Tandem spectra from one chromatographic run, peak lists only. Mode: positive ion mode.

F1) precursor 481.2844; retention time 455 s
Peak m/z = 178.9552 236.9317 258.2402 262.9321 275.1816 277.0998 278.1377 303.2314 308.2005 321.2560 333.2849 335.1915 391.2659 396.2715 407.2455 407.8320 413.2355 421.1297 421.2890 431.1003 433.1441 438.3037 439.2417 449.2491 450.2506 450.2802 451.2585 479.2421
int = 603 411 712 1000 548 726 809 740 617 712 617 931 672 466 507 507 534 534 521 534 534 767 672 945 466 589 397 397

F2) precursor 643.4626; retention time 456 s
Peak m/z = 180.1283 214.1252 271.1289 288.9159 303.2413 304.1917 304.9181 305.9152 307.2644 372.9181 401.3105 408.8852 413.2592 417.2540 445.1546 463.1410 521.5117 553.1887 554.2576 555.2612 556.2397 557.2498 559.3557 609.2417 628.1419 630.3735 641.2682 641.4136
int = 829 714 772 772 972 872 786 700 686 800 672 672 728 629 857 714 586 772 1000 672 672 786 614 643 600 714 843 614

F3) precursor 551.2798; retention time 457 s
Peak m/z = 179.1039 249.1861 250.1830 253.1128 253.9335 278.9042 288.9171 295.1785 305.1987 332.8372 365.2668 366.8889 372.9291 374.2023 413.2627 415.2800 436.2799 464.2159 473.3636 494.2570 496.2900 523.2212 523.2712 529.2750 533.2534 534.2588 534.3649 549.3356
int = 349 445 383 377 342 308 294 322 329 363 342 287 370 390 281 418 315 363 363 281 329 322 623 370 1000 418 301 301

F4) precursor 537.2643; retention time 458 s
Peak m/z = 123.0785 150.1249 194.9378 200.9469 243.0417 262.9304 282.2846 309.3467 311.2574 323.1418 331.2162 347.2039 350.2180 376.8558 383.3667 394.8613 409.1865 423.2795 449.2026 477.3517 479.3671 480.2128 481.2688 493.3018 510.2104 519.2273 534.3833 535.3151
int = 621 495 621 505 495 568 558 484 631 453 463 463 558 421 442 547 558 432 537 558 537 600 410 484 516 526 631 1000

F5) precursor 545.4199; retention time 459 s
Peak m/z = 90.9772 125.1324 158.9585 183.0273 200.9554 201.0343 204.9586 236.9191 273.1782 276.9404 289.1476 322.8883 323.1744 361.3789 363.8802 379.3989 380.3764 389.2503 405.2552 425.2847 476.2268 501.3535 504.2318 511.3716 517.2073 521.2512 525.2223 543.3712
int = 648 579 659 625 659 602 511 716 477 568 602 807 545 557 511 648 534 489 489 511 500 534 739 579 534 1000 716 602

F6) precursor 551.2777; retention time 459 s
Peak m/z = 97.1038 123.0831 181.0483 182.1909 194.9373 226.9479 307.1388 362.8810 405.2031 408.8328 409.1991 415.2724 443.3341 450.2289 458.1816 461.2498 475.2198 478.2398 481.3655 485.2201 507.2597 521.2543 522.0071 522.2690 534.2690 546.6640 549.2497 549.3345
int = 164 104 148 150 156 229 142 131 134 101 112 175 164 169 109 134 137 112 101 128 145 180 139 117 194 107 1000 123

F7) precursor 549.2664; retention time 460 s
Peak m/z = 111.0438 142.9320 194.9295 209.1538 220.9435 243.9392 263.1333 280.1687 281.1689 310.9274 315.1953 347.1893 357.2024 361.4050 433.1553 435.3368 459.2894 474.4776 475.2539 480.2521 506.1950 521.2625 522.2462 523.2577 531.2399 540.2792 542.6550 546.4912
int = 586 455 596 434 576 606 445 626 455 465 445 495 434 808 616 465 434 545 445 495 475 1000 778 566 505 455 475 465

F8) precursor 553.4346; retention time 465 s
Peak m/z = 200.9418 234.0735 242.1129 252.1365 297.0772 299.1960 300.2022 301.2115 307.7645 313.1965 317.2033 318.2002 329.1925 340.2136 350.9090 353.2654 359.2607 421.2162 435.1851 440.1314 450.3654 474.3497 533.1903 534.2754 535.2465 550.2475 551.2542 551.2932
int = 35 56 47 40 36 1000 146 38 52 40 60 56 58 36 43 36 40 41 36 41 37 42 37 38 42 38 46 40

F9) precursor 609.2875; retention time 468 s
Peak m/z = 140.1376 200.9484 237.1478 288.9229 324.9498 336.9406 367.1970 499.2046 500.2297 504.2399 515.2398 516.2231 518.2282 531.2357 532.2337 533.2552 549.2462 550.2480 559.2346 560.2275 560.2570 563.2613 564.2402 577.2318 578.2548 591.2627 592.2683 593.2598
int = 132 501 162 160 140 167 217 152 142 184 217 132 172 528 229 174 339 184 367 277 237 184 132 182 279 1000 372 199

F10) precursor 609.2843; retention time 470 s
Peak m/z = 124.0720 158.9641 181.1045 200.9501 250.9488 263.1303 276.9238 299.2137 402.3037 438.2321 471.8546 489.2220 489.3100 490.2966 491.3063 531.2391 541.2146 551.1915 551.2453 552.2994 559.2304 563.2613 564.2687 577.2709 591.2462 592.2719 593.2632 606.3912
int = 272 244 240 629 222 231 281 217 235 231 244 226 348 244 217 312 253 276 299 226 697 453 299 222 1000 425 222 240

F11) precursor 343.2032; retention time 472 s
Peak m/z = 105.0032 110.9793 119.0179 119.0827 120.0903 121.1066 137.0253 147.0496 149.1349 153.0144 157.0984 161.0274 166.0298 180.0382 183.0332 185.0502 188.1194 193.0566 196.0435 205.0623 205.0905 210.0567 211.0598 219.0701 223.0681 245.0857 253.1141 275.0898
int = 582 464 446 573 528 500 482 464 582 473 482 900 482 427 591 555 500 1000 546 482 546 600 537 509 455 709 528 436

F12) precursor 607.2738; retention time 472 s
Peak m/z = 99.0455 107.0852 117.0704 121.1000 122.1052 158.1078 191.1836 200.9482 201.1677 203.1973 216.1460 278.1616 299.1977 387.3301 443.3190 457.2935 470.7504 475.2042 503.2524 529.2366 534.2292 544.2723 547.2395 548.2343 549.2469 563.2627 591.7415 605.2493
int = 262 262 272 249 294 290 326 525 253 231 240 235 285 249 267 226 290 321 244 330 349 240 647 1000 389 231 258 760

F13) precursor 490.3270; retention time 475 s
Peak m/z = 128.9609 168.1364 200.9556 220.9426 233.1817 238.9518 243.8932 248.9889 287.1948 288.1978 320.1393 327.2269 335.2389 345.2459 363.9036 371.2256 375.2243 386.2694 387.2666 401.2513 433.6910 438.4996 449.1617 449.3389 458.3101 487.3010 487.3757 488.3736
int = 500 443 519 349 481 538 311 566 896 443 434 330 462 311 415 689 509 340 585 321 490 292 1000 443 406 434 387 538

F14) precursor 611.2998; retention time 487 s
Peak m/z = 158.9610 180.0507 200.9460 217.1527 226.9553 254.8955 277.1853 301.0961 324.9010 373.8907 378.9231 459.2341 466.2295 503.2417 515.2806 531.2505 533.3145 533.3542 535.2847 567.2984 568.2983 569.2955 580.2391 593.2820 594.2961 595.5647 609.2704 611.2949
int = 134 168 244 115 112 117 159 198 134 115 137 129 134 254 139 137 202 127 115 1000 351 193 122 351 139 159 359 595

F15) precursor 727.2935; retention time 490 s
Peak m/z = 200.9471 226.9465 243.9429 277.1296 314.0664 375.2231 376.2350 378.9072 387.2900 413.2516 444.2193 455.0692 455.4471 456.8328 490.2225 516.3846 551.2905 636.2642 659.2934 660.3041 660.4252 660.4661 661.2893 661.3234 669.2927 678.3074 705.4913 708.7725
int = 65 151 65 109 105 139 71 65 50 85 93 44 71 101 62 99 93 81 1000 256 62 107 129 139 50 95 95 93

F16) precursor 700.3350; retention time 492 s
Peak m/z = 135.0009 158.9593 200.9554 226.9500 288.9263 294.9364 301.1450 357.2408 362.9207 363.9223 385.1855 391.2046 402.2762 405.1554 420.8844 548.8070 561.1752 583.2786 621.1885 621.2728 640.2662 659.2889 659.4739 660.1998 660.2960 661.2897 662.3186 663.0153
int = 82 80 83 226 69 79 69 73 71 64 111 62 62 71 76 65 73 82 65 76 62 1000 77 67 379 212 73 73

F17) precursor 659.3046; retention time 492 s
Peak m/z = 179.0988 226.9510 284.2950 323.2032 332.9032 336.9168 339.2332 351.2212 369.1995 390.1148 404.9189 441.2582 449.3511 474.1663 501.2199 527.7112 574.2579 575.2712 585.2458 591.2651 611.2188 612.2524 617.2496 617.2857 622.3743 633.2651 635.2650 656.6044
int = 350 306 263 487 294 269 263 294 363 363 431 288 344 281 294 344 294 319 344 344 313 269 1000 288 269 356 269 325

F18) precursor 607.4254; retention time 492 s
Peak m/z = 158.9629 175.0733 197.0585 200.9488 226.9502 229.0034 251.1224 277.2287 310.9279 336.2012 336.9351 365.1951 397.2344 425.2397 467.3093 486.1896 490.7686 500.1957 512.3264 515.3434 516.3328 573.2187 573.3998 591.6523 591.8363 600.9785 605.2454 605.3882
int = 467 346 374 1000 589 570 551 748 495 421 393 617 364 439 411 374 598 449 467 757 402 327 364 336 692 327 383 374

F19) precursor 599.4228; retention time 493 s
Peak m/z = 109.1014 158.9693 173.0934 193.1638 195.1118 199.1516 201.1275 213.1217 217.1178 221.1599 226.9467 227.1399 243.9394 251.1476 263.1801 269.2120 283.1384 287.1814 289.1714 299.1829 319.2083 335.2567 352.3448 369.2263 385.3260 494.3331 521.3273 522.3278
int = 622 184 153 153 164 186 172 229 153 189 218 158 158 175 172 172 175 186 186 155 175 169 161 167 195 164 1000 155

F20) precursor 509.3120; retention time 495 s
Peak m/z = 169.0814 221.2242 236.9153 243.0908 255.1142 290.1933 327.1893 342.2260 350.1913 350.2806 351.2162 373.2590 403.3330 406.8139 409.8018 429.1377 437.2107 450.3963 465.3220 465.4379 466.3315 477.2856 478.2905
int = 734 578 781 328 688 703 844 562 625 609 812 547 734 703 1000 391 625 781 890 281 890 593 406

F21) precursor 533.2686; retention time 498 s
Peak m/z = 135.0773 180.9468 188.1489 221.2252 262.9162 277.2190 279.2247 295.1937 318.1817 387.3683 391.8230 462.2382 463.2400 468.9804 471.2415 487.2563 489.2607 493.3339 505.2687 506.2613 514.2340 514.7125 515.2442 516.2484 517.1853 517.2432 517.7376 531.3477
int = 65 78 74 72 63 70 120 65 63 88 65 64 74 79 63 67 63 65 142 96 63 68 1000 431 89 85 79 73

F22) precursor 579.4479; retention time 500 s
Peak m/z = 109.1029 120.9576 121.1000 158.9632 173.1253 191.1284 207.1247 241.2434 243.2228 252.1523 262.8827 283.1091 285.1219 299.2009 301.2132 302.2162 306.9480 320.1023 323.3758 325.2037 361.2363 383.8634 387.2594 534.3305 535.3754 562.3275 577.4020 577.4546
int = 73 78 88 88 67 93 60 73 104 96 90 60 84 78 1000 172 67 69 64 66 93 67 67 61 63 97 61 87

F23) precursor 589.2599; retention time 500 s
Peak m/z = 166.1144 169.0333 175.9571 200.9503 213.1368 278.2212 295.2038 301.2121 313.2057 365.0098 387.2751 436.8640 473.4052 476.3456 481.2142 483.2115 484.2401 505.3155 511.1932 513.2291 527.2254 528.2065 543.2474 545.2521 546.2590 561.2567 587.2340 587.4451
int = 318 212 273 202 364 242 258 202 333 217 217 273 227 207 242 399 237 232 283 232 227 217 505 394 278 278 1000 227

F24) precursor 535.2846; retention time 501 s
Peak m/z = 128.9500 194.9362 239.1543 288.9290 376.1899 435.2604 447.2218 448.2020 460.2224 465.2785 471.1697 471.2389 476.2638 478.2464 489.2590 491.1632 505.2134 505.2654 506.2687 507.2749 508.2796 515.2462 516.1512 516.2456 517.2522 518.2435 519.2240 533.2559
int = 63 56 54 81 61 66 81 61 59 53 54 58 67 54 56 58 68 89 67 184 96 558 60 294 110 90 62 1000

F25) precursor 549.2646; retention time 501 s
Peak m/z = 160.9029 162.9390 198.9553 209.1176 221.0750 230.1653 232.9242 262.9250 302.0309 386.2932 391.2100 429.1864 447.1955 476.2276 477.2252 477.2396 477.2589 478.2607 487.0566 490.2285 503.2490 504.2569 505.2715 513.1442 521.2552 522.2579 524.8873 534.2241
int = 256 231 235 218 231 231 252 226 282 197 265 248 201 573 209 248 291 308 299 205 581 598 325 214 1000 590 226 363

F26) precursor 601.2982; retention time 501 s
Peak m/z = 113.0943 143.0827 155.1034 200.9449 233.1126 243.1238 276.2301 279.1718 295.2076 301.2123 326.2170 327.2279 331.1928 349.2078 360.9003 389.2443 397.1171 463.1859 467.8617 503.3854 515.4280 521.3273 522.3341 523.3286 525.3297 545.3226 550.9045 599.4452
int = 191 122 263 138 179 176 166 129 163 147 166 204 166 160 138 172 172 151 166 154 166 1000 856 188 132 154 151 125

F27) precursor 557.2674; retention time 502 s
Peak m/z = 153.1644 200.9508 220.9397 223.0854 226.9484 285.1586 288.9114 301.1006 301.2145 305.2416 333.1872 377.2552 423.2033 483.2418 493.3567 507.2362 513.2448 514.2782 523.2596 529.2908 537.2037 537.2315 538.2200 539.2454 540.2340 540.2720 548.0109 555.2303
int = 425 336 452 233 664 322 329 281 329 260 274 267 260 370 240 233 288 336 233 246 342 308 253 329 301 246 233 1000

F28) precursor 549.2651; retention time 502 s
Peak m/z = 104.1075 129.9868 262.9374 278.8953 319.0880 389.2120 449.2339 475.3294 476.2233 477.2135 477.2648 478.2366 478.2671 479.2513 479.2818 490.2407 493.2867 494.2235 503.2440 504.2426 505.2570 520.2138 521.2515 522.2549 522.2903 531.2297 546.4327 547.2891
int = 223 161 204 157 169 149 228 180 482 341 745 286 286 200 251 188 212 212 486 333 596 231 1000 228 173 153 223 259

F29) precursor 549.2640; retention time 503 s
Peak m/z = 107.9660 128.9585 156.0844 253.1102 261.1425 267.1556 279.0478 314.1122 433.2433 435.1924 449.2194 466.2217 475.2376 477.2628 478.2668 479.2621 488.4349 493.2173 503.2439 504.2420 505.2584 506.2602 507.2736 521.2556 522.2677 523.2759 531.2449 532.2410
int = 92 105 97 83 95 88 99 94 104 83 92 87 85 1000 323 158 99 267 313 269 803 206 199 498 136 124 107 177

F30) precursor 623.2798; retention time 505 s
Peak m/z = 117.0409 128.9516 151.1485 158.9641 164.9183 219.1369 227.0438 238.9267 245.0753 262.8915 297.1208 302.0536 339.2329 341.2741 343.2122 410.9117 413.3561 475.2022 503.3137 529.3245 530.3292 563.3459 565.3743 593.3765 613.2274 617.1814 620.4985 621.3910
int = 289 321 308 340 283 270 302 245 415 302 283 371 289 289 352 277 239 352 390 365 283 277 251 321 358 245 302 1000

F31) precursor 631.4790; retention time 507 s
Peak m/z = 158.9586 200.9566 201.1222 226.9527 261.1171 274.1362 288.9249 289.1516 327.2260 328.2253 329.2210 330.2799 345.1944 376.2391 431.1915 444.1902 444.3832 493.1576 498.2314 499.2117 500.4413 537.1998 537.2414 555.2653 569.2479 569.4330 629.4366 631.4741
int = 195 195 151 170 204 151 318 113 1000 557 129 126 135 148 239 173 135 154 123 116 173 145 204 120 151 116 135 283

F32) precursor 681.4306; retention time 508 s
Peak m/z = 157.0977 158.9616 210.1307 216.9299 226.9417 259.0622 265.1972 278.2300 289.1338 345.2045 347.3006 362.9353 377.2076 380.1704 381.3005 410.8632 411.1053 412.1309 449.2873 509.2986 527.3090 528.3016 589.3709 603.3816 621.3760 639.1980 643.4619 664.3884
int = 625 587 837 637 700 750 650 825 550 550 563 537 537 687 663 563 587 550 650 612 963 1000 550 537 700 525 525 700

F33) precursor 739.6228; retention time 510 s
Peak m/z = 175.9495 200.9490 211.0024 226.9435 264.9341 272.9893 304.8923 327.9098 352.9191 377.1101 381.2951 382.1356 382.3008 383.2954 398.9008 402.9535 441.1354 469.2457 469.9142 477.3727 480.1902 508.9022 574.1797 604.3623 607.3407 664.3304 672.3155 736.3026
int = 80 97 75 91 68 79 92 75 85 68 1000 97 308 147 103 96 94 84 89 97 84 104 72 72 70 104 75 77

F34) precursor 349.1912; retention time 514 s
Peak m/z = 158.9639 177.0508 183.1104 256.2665 277.1551 327.2041 332.2273
int = 582 1000 866 761 836 806 314

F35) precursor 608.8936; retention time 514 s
Peak m/z = 142.9366 152.0745 174.9360 200.9497 201.9594 202.9799 226.9465 315.2432 316.2241 323.0557 326.2004 327.2113 336.9153 338.9355 339.1774 347.2556 386.2397 402.2431 403.2496 403.2815 420.9934 436.8783 463.3241 496.3605 516.3286 539.3955 546.3139 606.3879
int = 126 215 135 1000 178 141 181 215 132 110 77 132 279 298 117 178 172 141 199 92 89 117 178 83 92 144 169 126

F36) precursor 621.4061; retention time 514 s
Peak m/z = 142.9342 158.9639 201.1298 216.9267 264.9182 265.1061 307.1556 307.2044 327.2185 353.2384 361.2230 425.2838 464.8976 483.2045 489.2122 503.3099 504.2933 517.3302 529.3314 531.3412 539.3123 543.1599 551.1811 552.1815 605.3026 619.3807 619.4957 619.5707
int = 535 596 717 899 464 434 455 434 485 1000 455 515 444 515 556 727 455 545 788 666 525 464 485 535 444 424 485 616

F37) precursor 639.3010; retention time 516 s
Peak m/z = 146.9603 262.9216 417.1497 422.3035 437.1846 450.2769 466.2543 476.2633 483.2073 493.2569 504.2577 535.2653 536.2748 537.2468 552.2797 553.2756 554.2817 558.8502 577.0102 579.2692 580.2773 581.2677 595.2983 621.2764 622.2725 623.1114 623.2604 637.4911
int = 268 258 263 301 330 397 306 364 278 292 349 479 311 316 636 493 412 258 258 541 1000 407 521 431 426 354 263 301

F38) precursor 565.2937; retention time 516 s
Peak m/z = 90.9718 123.1188 157.0959 158.9639 226.9505 227.0567 231.7742 282.8949 320.2271 355.2246 371.1728 383.2127 391.1978 396.2922 397.1841 406.2870 449.1922 478.2328 490.2457 503.3536 515.2466 517.3359 533.2443 533.5076 536.2416 537.2930 538.2881 549.8861
int = 187 132 121 437 1000 129 132 144 187 132 106 158 115 129 112 135 164 138 155 158 132 144 126 152 230 147 109 207

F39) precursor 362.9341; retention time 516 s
Peak m/z = 105.9124 149.0217 150.0306 158.9652 159.1155 159.9731 176.9724 226.9486 227.9482 231.1898 281.2204 296.9161 320.2947 345.1653 361.3159
int = 74 344 141 1000 153 117 58 509 123 92 126 107 141 120 160

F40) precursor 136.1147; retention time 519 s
Peak m/z = 94.0666 106.0635 110.0959 115.0578 118.0658 120.0798 121.0878 122.0893 122.8712 134.0659 134.0912
int = 130 388 48 170 160 526 1000 90 100 110 103

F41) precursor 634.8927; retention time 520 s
Peak m/z = 158.9629 200.9496 226.9460 227.1320 228.9571 229.8201 251.1979 294.9293 295.9466 309.1930 348.1989 362.9332 369.1381 378.2135 384.3653 426.8991 430.4221 430.9632 431.2442 457.8067 458.2965 467.3047 494.4944 496.4767 502.3163 517.2615 576.2528 621.2722
int = 312 80 1000 136 129 91 103 145 134 131 218 91 94 84 103 98 91 134 98 101 98 119 94 110 82 126 89 103

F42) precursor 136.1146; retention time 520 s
Peak m/z = 95.0729 104.0421 106.0633 107.0578 108.0861 115.0491 119.0777 120.0781 120.8345 121.0877 122.0912 134.0971
int = 153 117 184 146 130 148 184 750 125 1000 244 249

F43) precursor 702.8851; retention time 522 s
Peak m/z = 49.9954 90.9791 149.0614 158.9627 191.1471 226.9495 272.2606 294.9378 295.9488 296.8979 310.9243 321.1026 335.2894 336.9277 339.1927 352.9015 362.9285 363.9209 430.8724 430.9184 550.3882 565.1751 632.5189 640.9205 647.4872 692.9969 699.5244 701.3205
int = 70 80 120 102 80 1000 101 287 88 89 80 83 80 67 97 60 192 89 57 237 81 63 70 67 88 62 58 81

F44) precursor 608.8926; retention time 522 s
Peak m/z = 115.0813 150.1275 163.0806 181.1313 200.9503 201.9533 216.9095 226.9511 248.1508 266.9114 300.2888 310.1948 311.9393 335.8873 336.9289 337.9440 361.9050 383.1451 403.2704 421.3292 447.2945 471.1675 503.2402 543.3049 572.2993 592.2767 605.4109 606.3889
int = 233 155 210 191 1000 172 240 149 165 172 152 191 149 146 269 149 188 139 149 149 139 165 149 197 197 178 149 155

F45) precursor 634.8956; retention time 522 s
Peak m/z = 121.0952 158.9649 200.9468 223.1472 223.7928 226.1600 226.9489 227.9551 228.9521 237.1275 275.0756 288.9175 294.9379 307.9311 362.9241 362.9583 378.9067 379.9030 494.5143 502.3878 517.3748 567.2873 597.4298 615.4474 619.4333 621.2525 632.3487 632.4545
int = 106 356 152 106 142 129 1000 139 198 149 139 106 152 135 149 142 139 129 214 135 135 116 139 195 142 116 152 132

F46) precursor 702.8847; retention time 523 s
Peak m/z = 129.9843 158.9650 226.9521 228.9522 272.9311 294.9405 297.9278 306.8949 314.9557 334.1750 351.2474 361.0500 362.9261 366.3790 373.3142 381.2932 399.2123 431.0751 518.8383 566.3874 566.9037 627.2646 659.5095 660.2836 686.4430 699.3828 700.3146 700.4866
int = 120 206 1000 102 109 213 104 118 84 120 88 147 344 93 88 91 109 134 120 118 88 122 88 95 93 100 120 86

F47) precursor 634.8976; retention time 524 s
Peak m/z = 158.9617 225.0423 226.9509 227.9573 244.8825 279.1209 295.1074 295.9388 341.2451 378.9070 381.9465 413.3485 420.9007 429.2796 429.3539 430.9202 476.8746 502.8835 515.3311 517.3174 561.2460 567.4495 570.3018 571.3907 578.2618 597.4273 598.4006 601.4034
int = 349 115 1000 111 72 95 124 93 98 106 141 87 89 80 89 143 119 74 89 87 82 87 102 115 76 128 111 89

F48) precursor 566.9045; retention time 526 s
Peak m/z = 90.9863 142.9291 156.0934 158.9617 161.1262 169.1019 173.1318 185.1164 226.9483 227.1658 228.9661 229.2462 241.1890 243.9353 262.9194 294.9314 298.8854 304.9057 313.1729 365.2770 381.3068 397.2523 420.1964 500.2288 501.2843 563.4706 565.3004 565.3334
int = 66 89 80 301 107 98 110 121 1000 59 62 71 103 91 139 82 126 68 103 87 110 119 98 135 84 123 55 78

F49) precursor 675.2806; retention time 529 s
Peak m/z = 135.0031 140.1430 158.9566 200.9484 205.9599 208.1076 218.9161 226.9450 233.0689 265.9531 273.0855 276.1461 290.1400 336.9237 362.9256 401.8448 404.9044 407.1550 408.1329 408.1610 408.7604 409.1427 421.9095 437.1871 518.2851 529.0010 559.4553 672.4929
int = 172 235 225 1000 182 292 177 196 187 196 258 168 201 459 364 182 249 689 225 182 163 258 211 201 168 302 225 215

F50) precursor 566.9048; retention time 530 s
Peak m/z = 103.9387 158.9622 173.0910 181.0965 191.1360 221.1657 225.2541 226.9511 227.9504 228.9521 261.1680 270.1924 301.3139 317.0818 327.1579 349.1801 362.9279 365.0999 371.2365 390.2365 412.2604 427.1006 433.1434 434.8889 465.2763 496.6941 503.3071 565.3691
int = 79 309 108 95 131 99 81 1000 102 68 77 138 124 106 165 140 108 90 65 68 68 72 108 97 68 83 88 70

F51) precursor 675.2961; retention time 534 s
Peak m/z = 184.0701 200.9480 226.9511 329.2402 336.9244 337.9239 354.2056 383.3417 404.9032 404.9646 446.9344 447.8942 486.9243 554.2768 555.2177 565.2865 584.2356 585.2350 587.2592 588.2697 589.2709 590.2544 600.2363 615.2507 616.2709 643.2501 644.2505 673.4496
int = 357 767 434 188 747 175 188 192 219 185 199 168 182 188 209 222 290 279 1000 895 464 188 323 279 316 932 622 178

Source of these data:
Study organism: Scleractinia
Mass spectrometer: maXis
Preparation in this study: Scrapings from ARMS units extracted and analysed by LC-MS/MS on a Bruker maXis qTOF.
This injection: method: maXis qTOF LC-MS; material: ARMS unit scrapings; setting: coral reef with pH gradient, Papua New Guinea
Study: Papua New Guinea pH gradient ARMS
MassIVE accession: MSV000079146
